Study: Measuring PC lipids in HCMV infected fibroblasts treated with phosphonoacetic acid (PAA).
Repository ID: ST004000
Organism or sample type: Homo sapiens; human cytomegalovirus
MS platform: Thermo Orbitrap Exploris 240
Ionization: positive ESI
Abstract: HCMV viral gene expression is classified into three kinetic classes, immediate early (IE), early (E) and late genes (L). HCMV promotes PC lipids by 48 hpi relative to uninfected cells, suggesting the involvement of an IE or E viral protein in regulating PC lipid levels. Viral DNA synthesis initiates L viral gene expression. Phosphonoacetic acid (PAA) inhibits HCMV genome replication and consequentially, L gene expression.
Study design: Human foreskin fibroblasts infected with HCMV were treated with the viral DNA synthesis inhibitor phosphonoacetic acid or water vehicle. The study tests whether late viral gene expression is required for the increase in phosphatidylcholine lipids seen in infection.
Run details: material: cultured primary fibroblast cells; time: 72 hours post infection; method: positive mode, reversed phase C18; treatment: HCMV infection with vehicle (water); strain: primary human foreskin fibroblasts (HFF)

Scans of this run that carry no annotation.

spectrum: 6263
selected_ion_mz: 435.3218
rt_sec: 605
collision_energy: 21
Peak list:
95.032 : 24%
241.210 : 24%
356.305 : 24%
425.464 : 25%
428.774 : 27%
435.325 : 100%

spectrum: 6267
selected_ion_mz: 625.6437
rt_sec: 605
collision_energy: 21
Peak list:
67.912 : 17%
88.112 : 100%
94.961 : 13%
110.021 : 20%
128.050 : 20%
137.097 : 16%
176.008 : 15%
176.020 : 17%
203.085 : 59%
310.268 : 17%
330.668 : 15%
344.278 : 15%
376.400 : 16%
425.962 : 18%
513.257 : 66%
538.534 : 18%
569.317 : 24%
625.639 : 81%

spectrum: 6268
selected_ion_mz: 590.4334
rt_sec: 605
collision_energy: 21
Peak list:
67.903 : 17%
88.112 : 15%
102.128 : 100%
122.003 : 15%
590.428 : 40%

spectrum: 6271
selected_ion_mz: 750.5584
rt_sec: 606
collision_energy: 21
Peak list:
88.112 : 100%
750.558 : 55%

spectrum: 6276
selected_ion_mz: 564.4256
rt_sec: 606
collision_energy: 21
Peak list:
70.007 : 95%
169.710 : 84%
197.442 : 85%
307.636 : 83%
399.911 : 95%
410.507 : 88%
424.715 : 100%

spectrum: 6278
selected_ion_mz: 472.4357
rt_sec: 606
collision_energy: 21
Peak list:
59.346 : 41%
98.257 : 39%
102.128 : 100%
187.164 : 38%
273.338 : 46%

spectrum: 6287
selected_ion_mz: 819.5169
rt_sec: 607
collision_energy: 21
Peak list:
156.175 : 100%
214.947 : 62%
357.819 : 52%
429.238 : 89%
585.074 : 56%
628.110 : 55%
634.588 : 62%
660.394 : 54%

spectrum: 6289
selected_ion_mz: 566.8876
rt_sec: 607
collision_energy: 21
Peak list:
110.983 : 33%
144.075 : 23%
158.964 : 100%
282.279 : 61%
282.298 : 31%
283.282 : 58%
297.130 : 27%
299.306 : 37%
300.308 : 57%
309.326 : 35%
310.310 : 75%
310.330 : 46%
311.313 : 60%
327.337 : 62%
328.341 : 70%
348.923 : 26%
430.914 : 37%
492.746 : 26%
497.317 : 24%

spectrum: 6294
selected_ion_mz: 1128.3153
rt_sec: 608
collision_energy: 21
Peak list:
149.045 : 35%
221.084 : 60%
222.085 : 11%
225.043 : 35%
239.095 : 35%
281.051 : 29%
282.052 : 12%
285.009 : 15%
295.103 : 12%
299.062 : 56%
300.061 : 14%
341.018 : 23%
355.070 : 100%
356.070 : 45%
359.029 : 37%
360.029 : 20%
415.037 : 20%
416.037 : 12%
429.088 : 54%
430.088 : 27%
1112.288 : 14%
1128.314 : 9%

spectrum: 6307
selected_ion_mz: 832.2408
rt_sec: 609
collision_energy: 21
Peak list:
149.045 : 8%
175.125 : 5%
184.073 : 40%
239.095 : 10%
281.052 : 8%
299.062 : 12%
355.070 : 45%
415.037 : 6%
466.380 : 5%
538.419 : 5%
627.021 : 5%
671.621 : 5%
832.239 : 100%

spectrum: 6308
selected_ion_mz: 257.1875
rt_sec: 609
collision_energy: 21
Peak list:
57.070 : 2%
72.996 : 1%
88.076 : 1%
133.903 : 1%
149.156 : 1%
167.903 : 1%
195.012 : 3%
196.006 : 2%
257.188 : 100%

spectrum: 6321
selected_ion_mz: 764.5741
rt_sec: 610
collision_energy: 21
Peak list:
102.128 : 100%
764.574 : 40%
